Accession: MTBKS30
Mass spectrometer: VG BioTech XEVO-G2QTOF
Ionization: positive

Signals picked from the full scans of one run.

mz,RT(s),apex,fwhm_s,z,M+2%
363.103,158,2.7e2,2,-,-
705.172,158,1.8e2,9,-,-
148.060,158,1.4e2,9,-,-
229.153,158,5.3e2,6,-,-
453.639,158,4.2e2,5,2,-
334.180,158,3.8e2,3,-,-
116.070,158,2.2e2,2,-,-
101.096,158,1.6e2,5,-,-
305.154,158,1.4e2,4,-,-
224.129,159,3.9e2,3,-,-
515.127,159,3.7e2,8,-,-
128.950,159,3.4e2,7,-,-
601.208,159,2.8e2,8,1,-
241.097,159,2.3e2,5,-,-
709.190,159,7.4e2,6,-,-
603.210,159,3.4e2,8,1,-
517.135,159,3.1e2,3,-,-
710.209,159,2.0e2,10,-,-
353.095,160,4.1e2,9,-,-
288.020,160,3.5e2,5,-,-
176.104,160,2.6e2,5,-,-
139.041,160,2.6e2,7,-,-
483.209,160,2.0e2,5,-,-
461.186,160,1.8e2,6,-,-
449.034,160,1.7e2,8,-,-
483.183,160,1.5e2,8,-,-
147.932,160,1.4e2,8,-,-
337.097,163,2.5e2,5,-,-
572.182,163,1.3e2,8,-,-
157.047,163,1.3e2,6,-,-
354.090,164,4.7e2,6,-,-
358.203,164,4.6e2,10,-,-
500.235,164,3.0e2,9,-,-
455.145,165,2.5e2,10,-,-
364.136,165,2.3e2,7,-,-
438.139,166,6.3e2,10,-,-
85.028,166,3.7e2,9,-,-
439.142,166,3.0e2,8,-,-
158.000,166,2.5e2,12,-,-
455.154,166,2.2e2,17,-,-
